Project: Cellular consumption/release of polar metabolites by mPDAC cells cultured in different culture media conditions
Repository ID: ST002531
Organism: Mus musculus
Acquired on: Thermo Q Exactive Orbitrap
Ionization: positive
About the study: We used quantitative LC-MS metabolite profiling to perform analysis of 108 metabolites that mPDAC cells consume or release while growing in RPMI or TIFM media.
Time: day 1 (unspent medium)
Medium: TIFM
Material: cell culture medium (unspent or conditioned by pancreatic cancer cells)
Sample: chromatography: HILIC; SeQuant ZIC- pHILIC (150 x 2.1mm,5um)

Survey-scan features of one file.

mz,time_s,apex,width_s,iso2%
143.322,120,2.6e5,13,-
351.331,121,9.3e5,15,-
375.312,121,7.9e5,20,-
792.755,121,7.8e5,15,-
700.591,121,6.9e5,23,-
690.533,121,6.5e5,22,-
818.581,121,6.4e5,29,-
360.180,121,6.4e5,17,-
424.365,121,5.8e5,20,-
303.290,121,4.4e5,8,-
76.508,121,3.7e5,10,-
551.503,121,3.7e5,8,-
175.095,121,3.6e5,16,-
85.230,121,2.3e5,26,-
76.284,122,8.9e5,19,-
159.500,122,8.5e5,8,-
553.837,122,5.6e5,9,-
302.356,122,4.9e5,16,-
135.081,122,4.4e5,19,-
427.304,122,3.6e5,16,-
76.395,123,4.4e5,26,-
706.591,123,4.3e5,13,-
319.285,123,4.2e5,13,-
501.372,123,4.2e5,18,-
350.419,123,4.1e5,23,-
789.552,123,3.3e5,18,-
669.549,123,2.9e5,15,-
92.482,123,2.8e5,19,-
341.117,123,2.6e5,9,-
449.350,124,8.8e5,21,-
387.194,124,8.3e5,20,-
413.307,124,8.0e5,22,-
813.684,124,4.0e5,14,-
289.275,124,4.0e5,24,-
420.203,124,3.8e5,15,-
436.198,124,2.6e5,13,-
98.851,124,2.0e5,7,-
388.185,126,4.8e5,14,-
333.301,126,3.9e5,8,-
157.170,126,3.7e5,39,-
711.575,126,3.6e5,17,-
672.560,126,3.2e5,6,-
541.361,126,2.6e5,12,-
437.020,126,2.3e5,12,-
138.080,126,2.2e5,9,-
545.345,127,7.8e5,23,-
437.195,127,5.9e5,21,-
316.213,127,5.8e5,15,-
332.289,127,5.1e5,19,-
791.552,127,3.8e5,18,-
419.171,127,2.6e5,13,-
543.410,127,2.6e5,13,-
536.214,127,2.4e5,13,-
482.326,127,2.4e5,18,-
608.140,127,1.6e5,6,-
520.342,128,8.0e5,21,-
159.501,128,6.0e5,11,-
546.358,128,5.9e5,19,-
458.236,128,2.8e5,9,-
397.294,128,2.5e5,12,-
450.353,128,2.3e5,7,-
381.341,128,1.7e5,12,-
376.176,129,4.1e5,11,-
178.123,129,3.8e5,82,-
460.271,129,2.4e5,9,-
591.498,129,2.2e5,28,-
508.341,129,2.0e5,13,-
301.950,129,1.9e5,6,-
451.290,130,6.2e5,27,-
243.184,130,3.6e5,13,-
545.426,130,2.8e5,13,-
119.086,130,2.5e5,7,-
388.343,130,1.9e5,8,-
517.332,130,1.9e5,18,-
724.512,130,1.8e5,9,-
546.429,131,8.8e5,25,-
790.549,131,7.5e5,29,-
568.341,131,4.1e5,20,-
495.329,131,3.8e5,16,-
721.568,131,3.8e5,11,-
272.187,131,3.7e5,11,-
468.310,131,3.1e5,18,-
662.517,131,2.3e5,7,-
438.437,133,3.3e5,32,-
457.241,133,2.8e5,26,-
521.345,133,2.7e5,18,-
520.423,133,2.6e5,14,-
255.160,133,2.4e5,11,-
981.281,133,2.0e5,11,-
780.730,133,1.5e5,11,-
456.448,134,3.7e5,33,-
328.234,134,2.0e5,11,-
82.514,134,1.8e5,9,-
274.085,135,3.8e5,13,-
371.328,135,3.5e5,18,-
481.320,135,2.3e5,26,-
313.322,135,2.3e5,11,-
798.634,135,1.8e5,11,-
232.192,135,1.8e5,8,-
530.263,135,1.6e5,19,-
